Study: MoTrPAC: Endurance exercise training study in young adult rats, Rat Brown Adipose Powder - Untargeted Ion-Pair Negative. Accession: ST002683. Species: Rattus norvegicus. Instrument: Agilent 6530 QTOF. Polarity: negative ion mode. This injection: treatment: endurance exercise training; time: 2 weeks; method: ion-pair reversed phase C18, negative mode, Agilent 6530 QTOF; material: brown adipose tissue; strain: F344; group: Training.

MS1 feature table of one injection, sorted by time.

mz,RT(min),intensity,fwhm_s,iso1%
875.149,9.90,2.4e3,5,32
678.984,9.91,1.0e4,5,-
1127.995,9.91,6.8e3,4,-
360.971,9.91,6.8e3,6,-
1135.108,9.91,5.6e3,6,46
700.966,9.91,4.6e3,6,-
1106.014,9.91,4.3e3,3,-
1089.131,9.91,4.0e3,6,-
973.003,9.91,3.6e3,5,-
1115.132,9.91,3.3e3,7,-
345.009,9.91,2.8e3,7,-
951.017,9.91,2.3e3,5,26
1002.100,9.91,2.3e3,5,-
912.071,9.91,2.2e3,7,42
772.041,9.93,5.2e3,4,-
809.982,9.93,5.2e3,6,25
905.964,9.93,4.8e3,5,33
1144.054,9.93,3.7e3,5,44
969.101,9.93,3.0e3,4,40
868.071,9.93,2.7e3,5,-
594.062,9.93,2.5e3,9,-
803.967,9.93,2.3e3,5,-
739.007,9.93,2.1e3,5,-
530.008,9.95,5.1e3,7,-
441.041,9.95,4.2e3,6,-
612.013,9.95,3.8e3,7,22
525.948,9.95,3.1e3,6,-
1064.089,9.95,3.0e3,5,39
1086.068,9.95,2.6e3,7,39
657.058,9.95,2.6e3,7,31
773.085,9.95,2.1e3,9,36
796.033,9.95,2.0e3,5,-
637.058,9.96,6.0e3,7,26
891.002,9.96,5.3e3,7,33
918.998,9.96,4.6e3,6,25
1021.091,9.96,4.5e3,7,43
526.967,9.96,4.2e3,8,-
977.932,9.96,2.7e3,6,-
974.938,9.96,2.2e3,5,32
532.982,9.98,1.1e4,9,20
780.035,9.98,6.3e3,5,24
353.004,9.98,4.9e3,5,-
980.932,9.98,3.7e3,6,51
553.904,9.98,3.5e3,8,-
551.902,9.98,3.3e3,7,-
978.931,9.98,3.1e3,5,-
376.119,9.98,3.0e3,6,-
659.041,9.98,2.8e3,12,-
614.927,9.98,2.5e3,7,-
547.910,9.98,2.4e3,5,-
802.016,9.98,2.4e3,5,-
912.979,9.98,2.2e3,5,-
617.960,10.00,3.9e3,15,-
673.969,10.00,2.9e3,8,37
550.903,10.00,2.6e3,7,-
670.961,10.00,2.3e3,7,-
552.904,10.00,2.1e3,8,-
640.031,10.01,8.2e3,6,20
275.997,10.01,4.1e3,7,-
662.013,10.01,4.0e3,6,-
213.001,10.01,2.9e3,5,-
405.029,10.03,3.6e3,5,-
435.960,10.03,2.4e3,5,-
297.980,10.03,2.4e3,6,-
873.245,10.05,2.4e3,6,49
1089.184,10.06,2.9e3,5,39
665.155,10.06,2.3e3,3,-
485.102,10.06,2.0e3,12,-
684.139,10.08,6.4e3,6,32
246.018,10.08,5.2e3,7,-
389.079,10.08,2.0e3,6,-
78.960,10.10,3.1e3,7,-
330.995,10.10,2.0e3,7,-
617.242,10.11,6.2e3,5,45
493.107,10.11,4.1e3,6,-
702.937,10.13,2.2e3,20,-
219.978,10.13,2.0e3,21,-
871.228,10.15,7.6e3,6,41
376.100,10.16,2.5e3,8,-
161.913,10.16,2.2e3,9,-
141.017,10.18,3.1e3,25,-
360.971,10.18,2.9e3,7,-
942.247,10.20,7.6e3,6,40
399.100,10.20,4.5e3,6,-
540.075,10.20,2.6e3,6,-
143.992,10.25,2.6e3,26,-
124.984,10.26,6.0e3,22,-
326.193,10.28,3.5e3,31,-
422.088,10.30,6.9e3,6,20
443.251,10.36,2.3e3,8,-
345.135,10.40,7.5e3,5,-
225.927,10.40,3.4e3,21,-
161.914,10.40,2.6e3,35,-
289.068,10.40,2.6e3,5,-
305.043,10.41,2.6e3,5,-
325.066,10.43,9.2e3,5,12
388.061,10.43,4.4e3,5,-
360.105,10.43,3.9e3,5,-
410.042,10.43,3.8e3,6,-
495.020,10.43,2.5e3,6,-
403.010,10.43,2.3e3,5,-
306.077,10.46,4.0e3,8,-
486.080,10.46,3.5e3,7,-
638.869,10.48,2.1e3,11,-
493.106,10.50,2.5e3,5,-
231.943,10.51,3.0e3,9,-
656.831,10.51,2.9e3,9,-
401.899,10.53,4.6e3,8,-
462.067,10.53,4.4e3,6,-
571.853,10.53,4.0e3,8,-
484.047,10.53,2.9e3,4,-
486.876,10.55,4.2e3,10,-
130.944,10.55,3.4e3,10,-
795.259,10.55,3.1e3,5,43
443.065,10.55,3.0e3,5,-
1081.380,10.55,2.9e3,4,-
968.189,10.55,2.0e3,4,-
600.066,10.56,7.0e3,6,24
798.234,10.56,6.5e3,5,45
509.139,10.56,4.4e3,5,31
685.044,10.56,4.3e3,5,31
512.114,10.56,4.2e3,6,38
594.049,10.56,3.9e3,5,-
883.211,10.56,3.2e3,5,59
770.021,10.56,2.8e3,5,-
679.025,10.56,2.4e3,5,-
874.109,10.56,2.3e3,5,-
896.093,10.56,2.3e3,5,68
530.037,10.56,2.2e3,6,-
316.921,10.58,3.9e3,10,-
628.940,10.58,3.1e3,12,-
527.970,10.60,9.6e3,17,18
612.947,10.60,7.1e3,9,-
634.929,10.60,4.3e3,9,19
719.908,10.60,3.1e3,9,-
589.921,10.60,2.8e3,6,30
503.959,10.60,2.6e3,14,-
804.884,10.60,2.5e3,8,-
850.105,10.60,2.1e3,7,53
735.900,10.60,2.0e3,8,-
877.923,10.61,6.6e3,5,17
443.125,10.61,5.4e3,4,-
991.113,10.61,2.3e3,5,-
1047.882,10.61,2.0e3,4,-
347.150,10.63,6.5e3,5,20
1129.985,10.63,5.5e3,6,35
679.968,10.63,4.4e3,5,-
701.951,10.63,4.0e3,6,-
1151.968,10.63,4.0e3,6,33
786.930,10.63,3.0e3,5,-
720.964,10.63,2.3e3,5,-
962.901,10.63,2.3e3,5,-
1173.951,10.63,2.2e3,5,-
1167.960,10.63,2.1e3,5,42
782.134,10.65,6.4e3,6,43
1108.003,10.65,6.0e3,6,52
1086.020,10.65,5.3e3,5,33
1123.996,10.65,3.4e3,6,43
1145.978,10.65,3.3e3,6,36
913.013,10.65,2.8e3,4,-
1062.999,10.65,2.7e3,5,36
1084.978,10.65,2.6e3,6,-
812.042,10.65,2.5e3,6,-
1106.962,10.65,2.5e3,6,-
856.008,10.65,2.2e3,6,-
678.951,10.65,2.1e3,4,-
616.978,10.65,2.1e3,6,-
793.100,10.66,9.6e3,5,27
878.077,10.66,3.7e3,6,38
1102.018,10.66,3.5e3,5,31
481.977,10.68,6.1e3,22,-
832.099,10.68,5.5e3,7,33
828.114,10.71,3.7e3,5,34
904.104,10.71,2.5e3,5,45
495.102,10.73,6.9e3,5,43
593.021,10.73,4.3e3,4,-
1035.173,10.73,3.0e3,5,59
976.087,10.75,6.9e3,5,-
522.987,10.75,5.3e3,5,-
885.090,10.75,3.4e3,5,48
1061.064,10.75,3.0e3,5,46
970.070,10.75,2.2e3,6,-
418.125,10.80,9.0e3,5,28
980.049,10.80,8.0e3,5,-
611.924,10.80,3.2e3,5,-
1038.253,10.80,2.6e3,5,71
1027.960,10.80,2.5e3,4,-
1006.228,10.80,2.0e3,5,49
638.052,10.81,8.2e3,5,19
146.971,10.81,6.2e3,5,-
589.941,10.81,6.1e3,5,-
966.962,10.81,4.5e3,5,36
988.948,10.81,4.4e3,4,-
1020.242,10.81,4.0e3,5,45
782.160,10.81,3.8e3,5,-
1010.933,10.81,2.7e3,4,-
124.989,10.81,2.6e3,5,-
326.205,10.81,2.1e3,5,-
1011.972,10.83,7.6e3,5,-
984.026,10.83,4.5e3,5,20
